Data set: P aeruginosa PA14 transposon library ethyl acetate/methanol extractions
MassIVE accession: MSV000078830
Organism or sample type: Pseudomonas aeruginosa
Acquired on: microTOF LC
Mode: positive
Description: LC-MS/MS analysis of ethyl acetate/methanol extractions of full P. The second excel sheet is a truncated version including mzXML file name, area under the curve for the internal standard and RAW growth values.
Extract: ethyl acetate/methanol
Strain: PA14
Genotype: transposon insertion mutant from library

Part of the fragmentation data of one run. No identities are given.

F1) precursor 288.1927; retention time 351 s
(288.194 100.0); (175.060 38.4); (186.055 24.4); (286.181 22.1); (188.066 19.9); (189.065 9.3); (214.091 9.0); (242.113 9.0); (211.052 8.3); (181.058 7.9)

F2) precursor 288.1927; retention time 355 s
(286.182 100.0); (175.058 73.0); (186.051 59.5); (146.054 36.8); (188.069 31.9); (189.078 29.4); (174.059 27.6); (216.100 24.5); (176.063 20.2); (187.056 19.6)

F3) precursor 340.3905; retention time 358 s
(340.392 100.0); (322.349 17.1); (197.040 10.8); (142.936 8.7); (149.136 8.1); (298.182 7.2); (321.208 6.3); (324.358 6.3); (284.077 6.0)

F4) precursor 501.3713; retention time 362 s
(501.373 100.0); (205.194 10.3); (211.098 9.6); (324.266 9.2); (435.403 8.0); (137.135 7.3); (328.273 7.3); (299.191 5.4)

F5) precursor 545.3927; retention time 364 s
(545.398 100.0); (185.155 11.5); (217.145 10.9); (437.267 9.3); (139.106 9.0); (299.202 9.0); (301.184 8.7); (149.129 8.0); (300.193 7.4); (153.133 7.0)

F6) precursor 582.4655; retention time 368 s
(368.350 100.0); (311.297 24.8); (369.349 23.2); (435.312 16.8); (123.117 15.9); (385.218 9.5); (575.722 8.4); (520.304 7.1); (102.091 6.8); (239.172 6.8)

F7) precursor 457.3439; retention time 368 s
(457.349 100.0); (85.098 10.6); (173.144 9.5); (435.110 9.5); (314.097 8.7); (358.360 7.8); (455.338 7.3); (413.266 5.6); (109.096 5.3)

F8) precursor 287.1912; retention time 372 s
(186.052 100.0); (175.062 97.5); (188.071 43.8); (174.060 38.3); (202.084 37.6); (287.193 37.0); (261.778 24.1); (285.067 24.1); (201.088 18.5); (179.150 17.3)

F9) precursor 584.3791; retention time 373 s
(584.384 100.0); (368.352 20.2); (519.259 13.4); (102.088 12.6); (227.069 8.9); (279.295 8.1); (311.324 8.1); (437.334 8.1); (239.136 7.8); (582.359 7.5)

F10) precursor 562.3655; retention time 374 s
(562.367 100.0); (519.261 52.1); (559.292 16.3); (378.225 12.5); (387.279 11.6); (227.098 11.3); (559.466 10.2); (520.265 9.6); (544.468 9.6); (131.083 9.0)

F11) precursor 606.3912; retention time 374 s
(606.394 100.0); (603.431 31.2); (510.709 19.7); (520.217 15.8); (540.845 14.5); (221.134 13.6); (445.328 12.3); (177.114 11.8); (353.118 11.8); (407.198 11.8)

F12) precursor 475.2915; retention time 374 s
(307.107 100.0); (251.046 98.0); (363.170 82.2); (364.174 23.7); (308.115 8.6); (163.107 6.1); (299.020 5.3); (472.377 4.3); (473.428 4.3); (252.051 3.7)

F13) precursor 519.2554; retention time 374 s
(519.262 100.0); (363.169 25.3); (251.045 8.8); (364.182 8.8); (253.054 8.2); (420.228 8.2); (365.174 5.9); (516.429 5.4); (307.098 5.0); (437.307 5.0)

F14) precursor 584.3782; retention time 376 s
(584.379 100.0); (519.264 18.5); (385.223 12.5); (501.364 10.5); (311.290 9.2); (314.200 7.1); (427.300 6.9); (166.087 6.5); (111.075 5.8); (313.216 5.8)

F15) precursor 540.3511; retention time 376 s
(497.280 100.0); (540.357 95.1); (498.282 35.2); (441.207 24.5); (538.321 10.7); (404.154 10.0); (197.040 8.8); (457.352 8.3); (391.189 7.9); (499.282 7.9)

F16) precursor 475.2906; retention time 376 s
(251.045 100.0); (307.106 89.5); (363.170 87.5); (364.167 22.4); (252.052 11.4); (308.105 11.4); (365.173 8.7); (384.811 8.2); (253.064 8.0); (381.183 7.5)

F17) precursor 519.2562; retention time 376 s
(519.261 100.0); (307.101 20.3); (251.048 11.1); (363.171 10.3); (419.231 7.9); (252.051 7.3); (420.233 6.6); (516.419 6.4); (463.288 6.2); (251.136 6.0)

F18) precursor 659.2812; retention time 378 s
(659.285 100.0); (520.272 18.1); (503.889 9.9); (391.172 8.4); (340.253 7.9); (392.180 7.4); (527.292 6.9); (151.105 6.6); (339.231 6.6); (376.071 6.6)

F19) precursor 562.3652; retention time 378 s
(562.372 100.0); (559.414 22.0); (560.416 14.9); (519.265 11.4); (520.272 8.3); (328.851 6.5); (252.163 4.6); (465.294 4.4); (534.666 4.3); (153.125 3.8)

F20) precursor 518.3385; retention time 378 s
(518.339 100.0); (363.171 44.7); (313.213 17.2); (515.386 12.0); (297.875 10.0); (479.062 9.5); (252.044 8.9); (364.164 8.9); (516.392 8.6); (307.122 8.3)

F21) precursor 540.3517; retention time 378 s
(540.355 100.0); (497.273 81.9); (498.279 25.4); (441.219 13.8); (499.267 8.1); (442.206 7.1); (239.146 6.7); (537.751 6.3); (286.176 4.9); (105.039 4.5)

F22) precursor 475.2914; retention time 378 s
(307.105 100.0); (363.167 96.6); (251.046 62.5); (308.112 20.5); (252.043 9.8); (156.129 8.4); (230.192 7.1); (381.169 6.8); (440.204 6.8); (112.119 6.2)

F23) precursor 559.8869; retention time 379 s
(519.259 100.0); (181.152 97.2); (520.362 91.7); (111.082 86.1); (485.459 86.1); (182.157 80.6); (421.274 80.6); (163.144 77.8); (360.197 75.0); (517.255 75.0)

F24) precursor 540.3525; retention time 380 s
(540.356 100.0); (497.275 50.0); (498.281 10.0); (412.774 7.5); (441.209 5.8); (442.231 5.1); (384.249 4.4); (147.112 4.3); (354.221 4.3); (491.743 4.3)

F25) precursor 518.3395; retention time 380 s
(518.340 100.0); (515.393 47.2); (363.165 32.8); (307.104 25.0); (251.047 21.4); (516.391 11.9); (377.321 8.0); (156.982 6.8); (455.352 6.6); (197.067 6.3)

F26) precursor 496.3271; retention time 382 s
(496.326 100.0); (441.220 68.8); (363.167 25.0); (102.069 21.4); (377.215 19.3); (80.054 18.8); (365.174 18.2); (452.432 18.2); (376.207 17.7); (265.161 15.6)

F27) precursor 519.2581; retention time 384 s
(519.261 100.0); (516.391 30.4); (363.170 21.8); (251.045 10.0); (517.410 6.2); (465.199 5.4); (337.157 5.3); (317.178 5.1); (503.204 4.0); (515.407 4.0)

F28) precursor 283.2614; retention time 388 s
(97.057 100.0); (186.055 88.3); (227.097 65.0); (188.142 56.7); (191.179 55.0); (210.191 50.0); (171.120 48.3); (214.165 48.3); (200.202 41.7); (79.053 38.3)

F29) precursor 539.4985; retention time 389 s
(496.292 100.0); (497.301 30.9); (265.246 16.6); (247.248 10.0); (151.143 7.3); (107.081 7.0); (498.306 6.7); (257.253 6.5); (129.083 5.8); (135.115 5.8)

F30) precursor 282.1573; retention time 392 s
(226.097 100.0); (227.097 38.0); (282.160 36.0); (183.068 19.9); (198.089 15.1); (92.043 12.5); (93.068 12.5); (109.102 12.5); (102.088 11.8); (91.055 11.5)
